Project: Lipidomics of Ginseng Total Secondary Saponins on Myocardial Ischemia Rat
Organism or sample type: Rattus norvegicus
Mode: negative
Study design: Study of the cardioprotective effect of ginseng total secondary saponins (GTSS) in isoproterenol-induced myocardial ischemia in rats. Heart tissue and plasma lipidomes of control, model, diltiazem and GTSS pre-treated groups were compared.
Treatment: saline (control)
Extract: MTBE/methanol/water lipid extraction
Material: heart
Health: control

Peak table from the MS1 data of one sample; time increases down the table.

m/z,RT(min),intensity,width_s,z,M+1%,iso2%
826.633,13.76,1.4e4,10,1,59,17
771.638,13.76,1.2e4,8,1,49,-
1027.757,13.76,6.2e3,14,2,179,-
894.620,13.76,4.9e3,9,-,-,-
705.595,13.76,2.0e3,4,-,-,-
790.581,13.76,1.7e3,15,-,-,-
713.441,13.78,1.5e3,13,-,-,-
886.654,13.78,1.3e3,10,-,-,-
695.638,13.80,4.5e3,4,-,-,-
967.702,13.80,3.6e3,7,1,79,-
923.506,13.80,2.4e3,42,-,-,-
826.536,13.80,1.4e3,8,-,-,-
856.598,13.80,1.0e3,5,-,-,-
861.711,13.82,8.8e3,7,1,62,-
791.490,13.82,5.6e3,38,1,47,-
939.642,13.82,4.5e3,17,-,-,-
600.390,13.82,4.0e3,17,-,-,-
976.738,13.82,3.8e3,16,-,-,-
852.650,13.82,3.8e3,7,1,54,-
931.665,13.82,3.6e3,4,-,-,-
669.623,13.82,2.5e3,5,-,-,-
993.717,13.82,2.3e3,10,1,91,-
778.560,13.82,2.3e3,15,-,-,-
1009.682,13.84,9.3e3,9,1,61,-
854.578,13.84,6.7e3,15,-,-,-
436.853,13.84,5.3e3,8,2,46,-
957.668,13.84,4.5e3,5,-,-,-
863.679,13.84,3.9e3,8,-,-,-
828.569,13.84,3.3e3,10,1,49,-
1025.657,13.84,2.5e3,8,-,-,-
857.676,13.84,2.3e3,10,1,66,-
852.577,13.84,2.2e3,10,-,-,-
905.578,13.84,2.0e3,21,-,-,-
1191.779,13.84,2.0e3,5,-,-,-
712.577,13.84,1.6e3,9,-,-,-
712.646,13.85,7.8e3,9,1,56,-
784.511,13.85,6.1e3,28,-,-,-
763.517,13.85,1.5e3,8,-,-,-
706.615,13.87,8.5e3,5,-,-,-
724.645,13.87,4.0e3,7,-,-,-
688.605,13.87,3.5e3,7,-,-,-
928.798,13.87,3.3e3,5,-,-,-
734.610,13.87,3.0e3,9,-,-,-
1002.754,13.89,1.4e4,9,1,63,-
634.615,13.89,1.3e4,8,1,40,-
814.633,13.89,9.1e3,8,1,40,-
763.603,13.89,5.4e3,7,1,52,-
713.574,13.89,5.2e3,10,1,36,-
664.624,13.89,3.8e3,8,-,-,-
940.647,13.89,3.4e3,8,-,-,-
723.625,13.89,3.2e3,8,-,-,-
745.646,13.89,2.8e3,8,1,72,-
878.665,13.89,2.3e3,12,-,-,-
870.704,13.89,1.8e3,4,-,-,-
749.641,13.89,1.7e3,5,-,-,-
779.621,13.89,1.4e3,5,-,-,-
837.479,13.89,1.1e3,9,-,-,-
1096.758,13.91,4.8e3,9,-,-,-
774.623,13.91,3.8e3,7,1,46,-
832.594,13.91,2.1e3,13,-,-,-
890.685,13.93,9.0e3,8,1,64,-
1046.774,13.93,4.2e3,7,1,65,-
413.279,13.93,1.7e3,5,-,-,-
916.702,13.94,1.1e4,9,1,51,19
952.738,13.94,5.1e3,10,1,68,-
805.409,13.94,4.0e3,8,-,-,-
855.580,13.94,1.9e3,12,-,-,-
918.494,13.94,1.7e3,7,-,-,-
828.577,13.96,2.9e3,16,-,-,-
736.480,13.96,2.8e3,10,-,-,-
810.527,13.96,2.2e3,26,-,-,-
923.584,13.96,1.9e3,24,-,-,-
833.611,13.96,1.8e3,24,-,-,-
740.524,13.96,1.7e3,43,-,-,-
1054.786,13.98,1.1e4,8,1,71,-
683.639,13.98,2.1e3,8,-,-,-
826.537,13.98,1.2e3,14,-,-,-
830.592,14.00,1.0e4,57,-,-,-
1046.742,14.00,6.7e3,9,1,63,-
1077.737,14.00,4.0e3,7,1,73,-
627.408,14.00,1.6e3,8,-,-,-
1035.766,14.04,3.4e3,9,-,-,-
904.575,14.04,3.3e3,58,-,-,-
894.548,14.04,2.7e3,25,-,-,-
853.501,14.04,1.9e3,21,-,-,-
694.566,14.04,1.8e3,5,-,-,-
694.763,14.04,1.2e3,7,-,-,-
834.527,14.05,3.9e3,26,1,53,-
721.635,14.05,2.3e3,9,-,-,-
1024.703,14.05,2.0e3,9,-,-,-
738.663,14.05,1.5e3,11,-,-,-
733.646,14.07,1.1e4,9,1,44,-
830.611,14.07,1.1e4,7,1,42,-
752.595,14.07,4.0e3,5,-,-,-
785.515,14.07,3.7e3,10,-,-,-
695.610,14.07,3.4e3,7,-,-,-
815.506,14.07,3.4e3,15,-,-,-
748.627,14.07,2.1e3,9,-,-,-
710.621,14.07,2.0e3,7,-,-,-
902.515,14.07,1.8e3,12,-,-,-
793.615,14.09,1.3e4,5,1,71,20
896.637,14.09,7.2e3,8,1,61,-
778.597,14.09,6.3e3,7,-,-,-
964.625,14.09,4.7e3,5,-,-,-
702.621,14.09,4.3e3,10,1,37,-
846.584,14.09,3.7e3,5,-,-,-
852.499,14.09,2.7e3,24,-,-,-
995.737,14.09,1.9e3,9,-,-,-
953.456,14.09,1.3e3,9,-,-,-
942.814,14.11,2.3e3,7,-,-,-
920.488,14.11,1.9e3,19,-,-,-
762.679,14.11,1.5e3,7,-,-,-
1004.770,14.13,1.3e4,10,1,66,-
850.560,14.13,2.6e3,10,-,-,-
886.469,14.13,2.3e3,11,-,-,-
1098.774,14.16,2.7e3,4,-,-,-
1099.275,14.18,1.4e4,8,1,107,82
1030.787,14.18,8.7e3,10,1,81,27
1100.239,14.18,2.2e3,8,-,-,-
845.677,14.18,1.6e3,5,-,-,-
723.470,14.18,8.5e2,10,-,-,-
1067.788,14.20,1.7e3,8,-,-,-
696.652,14.22,6.4e3,7,1,55,-
602.387,14.24,1.5e3,9,-,-,-
1056.802,14.25,5.9e3,8,1,74,-
725.642,14.25,5.5e3,8,-,-,-
1022.744,14.25,4.8e3,8,1,68,-
776.639,14.25,4.2e3,9,-,-,-
1090.730,14.25,1.7e3,7,-,-,-
806.414,14.25,1.7e3,11,-,-,-
790.582,14.25,1.4e3,35,-,-,-
698.623,14.27,4.8e3,9,-,-,-
747.661,14.27,3.2e3,7,-,-,-
792.494,14.27,1.9e3,33,-,-,-
1006.786,14.29,7.0e3,9,1,58,-
1048.759,14.29,6.5e3,8,1,63,-
985.749,14.29,5.2e3,9,1,66,-
736.480,14.29,3.2e3,12,-,-,-
885.551,14.29,1.9e3,23,-,-,-
627.409,14.29,1.9e3,37,-,-,-
1011.766,14.31,9.0e3,8,1,56,23
762.507,14.31,2.9e3,36,-,-,-
918.718,14.31,2.3e3,8,-,-,-
1037.781,14.33,3.1e3,9,-,-,-
803.564,14.33,3.0e3,45,-,-,-
870.549,14.33,2.3e3,11,-,-,-
855.579,14.35,1.4e3,21,-,-,-
413.279,14.35,1.4e3,10,-,-,-
996.766,14.38,2.2e3,9,-,-,-
899.585,14.40,1.3e3,8,-,-,-
918.495,14.40,1.2e3,4,-,-,-
859.532,14.42,1.3e3,8,-,-,-
951.677,14.47,1.3e3,16,-,-,-
1032.803,14.49,4.4e3,9,1,79,-
885.467,14.49,3.4e3,22,-,-,-
722.667,14.51,1.4e4,9,1,44,-
836.567,14.58,2.0e3,15,-,-,-
1037.742,14.62,2.7e3,7,-,-,-
940.644,14.62,2.6e3,19,-,-,-
982.786,14.64,8.2e3,10,1,82,-
1008.801,14.64,3.2e3,8,1,57,-
1063.756,14.64,2.0e3,10,-,-,-
418.293,14.64,1.5e3,8,-,-,-
969.754,14.66,1.3e4,10,1,63,-
995.769,14.66,5.3e3,9,1,63,-
1013.780,14.67,3.3e3,11,-,-,-
806.411,14.67,2.1e3,11,-,-,-
810.527,14.67,1.5e3,14,-,-,-
610.418,14.67,1.5e3,8,-,-,-
875.596,14.71,2.1e3,5,-,-,-
413.278,14.71,1.1e3,19,-,-,-
741.496,14.73,1.3e4,38,1,25,-
828.554,14.73,1.1e4,38,1,46,-
1174.290,14.73,6.2e3,8,1,94,-
1173.289,14.73,5.0e3,9,-,-,-
939.642,14.73,4.4e3,37,-,-,-
966.660,14.73,2.7e3,16,-,-,-
717.477,14.73,1.7e3,34,-,-,-
805.408,14.75,5.4e3,13,-,-,-
1177.285,14.75,1.8e3,8,-,-,-
918.491,14.78,2.5e3,14,-,-,-
713.452,14.78,9.9e2,10,-,-,-
836.559,14.80,9.4e2,9,-,-,-
1186.736,14.86,2.6e3,15,-,-,-
923.504,14.91,1.7e3,10,-,-,-
740.517,14.91,9.9e2,17,-,-,-
717.475,15.02,1.8e3,17,-,-,-
413.278,15.03,2.0e3,13,-,-,-
997.782,15.07,2.6e3,8,-,-,-
941.635,15.07,2.3e3,10,-,-,-
418.292,15.07,1.4e3,7,-,-,-
918.492,15.09,3.2e3,14,-,-,-
806.411,15.09,2.7e3,15,-,-,-
875.596,15.11,3.2e3,12,-,-,-
790.579,15.11,1.8e3,9,-,-,-
716.472,15.13,8.3e3,16,-,-,-
939.640,15.13,7.0e3,14,1,49,-
736.478,15.13,3.6e3,13,-,-,-
600.389,15.14,3.9e3,17,-,-,-
966.659,15.14,3.4e3,12,-,-,-
805.408,15.16,5.7e3,16,-,-,-
791.488,15.18,4.0e3,14,-,-,-
762.512,15.18,3.1e3,11,1,57,-
713.438,15.18,1.4e3,26,-,-,-
627.408,15.20,2.3e3,20,-,-,-
602.386,15.20,1.6e3,7,-,-,-
836.564,15.20,1.6e3,17,-,-,-
738.506,15.22,1.9e3,34,-,-,-
743.541,15.22,1.6e3,9,-,-,-
810.525,15.33,1.6e3,7,-,-,-
1185.735,15.34,2.0e3,16,-,-,-
898.577,15.36,1.9e3,31,-,-,-
885.549,15.36,1.1e3,7,-,-,-
740.523,15.38,9.1e2,13,-,-,-
858.526,15.40,1.7e3,5,-,-,-
785.513,15.44,1.0e3,9,-,-,-
922.579,15.47,1.6e3,42,-,-,-
790.581,15.53,1.6e3,43,-,-,-
828.553,15.56,1.1e4,17,-,-,-
413.279,15.56,2.1e3,12,-,-,-
610.418,15.56,1.9e3,16,-,-,-
805.409,15.58,4.9e3,14,1,47,-
791.489,15.58,4.8e3,17,1,43,-
600.389,15.58,3.9e3,13,-,-,-
627.408,15.58,2.4e3,16,-,-,-
966.661,15.58,2.2e3,7,-,-,-
836.565,15.60,2.0e3,7,-,-,-
741.495,15.62,1.2e4,20,1,24,-
939.642,15.62,5.4e3,14,-,-,-
804.744,15.62,4.4e3,11,1,59,-
875.597,15.62,2.0e3,10,-,-,-
717.476,15.62,1.9e3,14,-,-,-
418.293,15.62,1.6e3,19,-,-,-
829.557,15.64,5.7e3,17,1,20,-
762.513,15.64,2.8e3,12,-,-,-
849.563,15.65,2.7e3,12,-,-,-
830.761,15.65,2.5e3,8,-,-,-
736.479,15.67,3.4e3,15,1,42,-
940.644,15.67,2.7e3,10,-,-,-
724.481,15.67,1.3e3,15,-,-,-
898.579,15.73,1.5e3,20,-,-,-
803.563,15.73,1.3e3,4,-,-,-
828.578,15.73,1.2e3,9,-,-,-
785.515,15.76,1.8e3,27,-,-,-
815.505,15.85,2.2e3,30,-,-,-
834.526,15.95,2.6e3,24,-,-,-
816.505,15.95,1.1e3,8,-,-,-
784.511,15.96,3.8e3,22,-,-,-
885.467,15.96,2.5e3,12,-,-,-
852.499,15.96,2.3e3,13,-,-,-
922.580,15.96,1.6e3,8,-,-,-
951.679,16.05,1.2e3,10,-,-,-
762.515,16.07,3.2e3,8,-,-,-
836.567,16.09,2.1e3,25,-,-,-
723.478,16.11,1.8e3,7,-,-,-
940.646,16.13,2.0e3,17,-,-,-
715.470,16.15,1.4e4,23,1,41,-
610.419,16.15,2.2e3,10,-,-,-
743.543,16.15,1.1e3,4,-,-,-
828.554,16.16,7.4e3,23,1,49,-
966.661,16.16,1.6e3,8,-,-,-
853.577,16.18,1.5e4,21,1,39,-
858.792,16.20,2.6e3,13,-,-,-
627.409,16.20,1.7e3,12,-,-,-
832.776,16.22,4.1e3,12,1,50,-
827.561,16.24,1.3e4,23,1,14,-
805.409,16.24,4.3e3,19,-,-,-
834.526,16.24,1.5e3,9,-,-,-
939.643,16.27,3.5e3,25,-,-,-
905.578,16.27,1.4e3,11,-,-,-
736.479,16.29,2.7e3,17,-,-,-
600.390,16.35,2.9e3,22,-,-,-
966.664,16.35,1.1e3,5,-,-,-
885.466,16.40,1.8e3,8,-,-,-
905.578,16.47,1.5e3,10,-,-,-
853.502,16.47,1.1e3,10,-,-,-
950.675,16.49,4.6e3,46,-,-,-
836.529,16.49,1.1e3,7,-,-,-
852.499,16.53,1.8e3,15,-,-,-
886.471,16.53,1.6e3,9,-,-,-
790.581,16.67,1.0e3,7,-,-,-
855.583,16.71,1.8e3,16,-,-,-
966.663,16.71,1.6e3,43,-,-,-
742.499,16.73,2.1e3,16,-,-,-
723.477,16.73,1.8e3,27,-,-,-
805.410,16.77,3.7e3,27,-,-,-
792.494,16.80,2.2e3,7,-,-,-
627.409,16.80,1.7e3,4,-,-,-
418.293,16.80,1.5e3,60,-,-,-
885.469,16.82,1.6e3,9,-,-,-
736.480,16.84,2.8e3,27,-,-,-
678.501,16.84,1.9e3,22,-,-,-
806.414,16.84,1.3e3,9,-,-,-
413.279,16.84,1.2e3,10,-,-,-
829.558,16.86,4.6e3,20,-,-,-
860.808,16.87,2.4e3,10,-,-,-
861.811,16.87,2.1e3,7,-,-,-
854.580,16.89,7.0e3,25,-,-,-
886.824,16.91,2.6e3,11,-,-,-
677.497,16.93,3.9e3,33,-,-,-
854.595,16.95,1.9e3,15,-,-,-
413.278,16.98,1.0e3,8,-,-,-
627.409,17.04,2.0e3,8,-,-,-
828.570,17.08,2.1e3,20,-,-,-
520.910,17.08,1.9e3,7,-,-,-
418.293,17.24,1.6e3,72,-,-,-
837.564,17.28,1.2e3,8,-,-,-
747.518,17.38,1.5e3,9,-,-,-
837.480,17.40,8.8e2,7,-,-,-
806.414,17.49,2.4e3,10,-,-,-
742.499,17.51,2.4e3,26,-,-,-
854.597,17.51,1.6e3,10,-,-,-
914.857,17.53,4.2e3,14,-,-,-
413.279,17.53,1.0e3,7,-,-,-
762.514,17.59,3.1e3,22,-,-,-
918.496,17.60,2.2e3,24,-,-,-
757.422,17.60,1.1e3,8,-,-,-
828.570,17.64,2.4e3,24,-,-,-
888.841,17.66,3.8e3,11,1,56,-
951.681,17.68,1.5e3,8,-,-,-
836.568,17.68,1.4e3,10,-,-,-
600.390,17.71,3.3e3,104,-,-,-
610.419,17.71,2.2e3,23,-,-,-
806.414,17.79,2.7e3,13,-,-,-
967.667,17.82,1.1e3,5,-,-,-
762.514,17.86,1.6e3,7,-,-,-
413.279,17.86,1.5e3,30,-,-,-
905.578,17.90,1.7e3,4,-,-,-
791.491,18.00,5.0e3,80,-,-,-
747.518,18.00,1.9e3,13,-,-,-
627.409,18.00,1.5e3,21,-,-,-
723.475,18.00,9.2e2,7,-,-,-
838.594,18.02,4.5e3,155,-,-,-
792.494,18.08,2.2e3,7,-,-,-
849.564,18.11,1.3e3,9,-,-,-
905.576,18.13,1.6e3,9,-,-,-
855.583,18.20,2.3e3,27,-,-,-
762.515,18.28,2.2e3,12,-,-,-
916.872,18.37,2.6e3,17,-,-,-
717.527,18.39,1.3e3,11,-,-,-
966.663,18.44,2.3e3,15,-,-,-
725.510,18.46,3.0e3,23,-,-,-
917.877,18.48,1.9e3,9,-,-,-
836.542,18.51,8.5e2,10,-,-,-
413.279,18.61,1.3e3,11,-,-,-
941.639,18.62,1.2e3,10,-,-,-
742.499,18.73,2.6e3,17,-,-,-
806.414,18.75,2.1e3,33,-,-,-
762.514,18.75,2.0e3,10,-,-,-
413.279,18.77,9.5e2,15,-,-,-
766.540,18.84,2.1e3,15,-,-,-
855.584,18.84,1.6e3,9,-,-,-
418.293,18.86,1.6e3,66,-,-,-
918.496,18.92,1.9e3,32,-,-,-
966.663,18.93,2.1e3,14,-,-,-
836.566,18.97,1.6e3,24,-,-,-
716.474,19.04,5.2e3,9,-,-,-
413.279,19.08,1.3e3,4,-,-,-
849.566,19.12,2.2e3,27,-,-,-
829.559,19.21,4.0e3,33,-,-,-
762.514,19.32,2.3e3,11,-,-,-
836.564,19.32,1.1e3,9,-,-,-
806.414,19.35,2.1e3,28,-,-,-
413.279,19.52,1.4e3,22,-,-,-
762.515,19.61,1.8e3,9,-,-,-
836.565,19.64,1.4e3,13,-,-,-
863.485,19.68,1.5e3,21,-,-,-
918.496,19.70,1.7e3,5,-,-,-
742.499,19.79,2.4e3,24,-,-,-
905.580,19.81,2.3e3,31,-,-,-
627.409,19.83,1.8e3,9,-,-,-
792.494,19.92,2.2e3,14,-,-,-
725.509,19.97,3.3e3,33,-,-,-
610.419,19.97,1.8e3,15,-,-,-
742.499,19.99,2.0e3,5,-,-,-
418.293,19.99,1.6e3,37,-,-,-
918.496,20.08,2.0e3,9,-,-,-
716.524,20.21,1.4e3,8,-,-,-
951.679,20.23,1.8e3,15,-,-,-
627.410,20.26,9.6e2,9,-,-,-
918.495,20.36,1.8e3,22,-,-,-
836.568,20.36,1.5e3,21,-,-,-
610.419,20.37,1.1e3,9,-,-,-
966.663,20.39,2.4e3,5,-,-,-
792.494,20.46,1.4e3,20,-,-,-
849.565,20.48,2.5e3,20,-,-,-
742.499,20.50,2.2e3,44,-,-,-
413.279,20.65,1.2e3,9,-,-,-
940.648,20.66,3.2e3,12,-,-,-
806.413,20.85,2.5e3,14,-,-,-
600.391,20.85,2.2e3,31,-,-,-
828.571,20.88,1.5e3,21,-,-,-
951.681,20.94,1.9e3,4,-,-,-
418.294,20.96,1.5e3,82,-,-,-
413.279,21.05,1.2e3,13,-,-,-
742.499,21.12,2.0e3,14,-,-,-
610.418,21.16,1.2e3,19,-,-,-
806.414,21.18,1.3e3,8,-,-,-
951.679,21.19,2.1e3,10,-,-,-
849.564,21.21,1.6e3,16,-,-,-
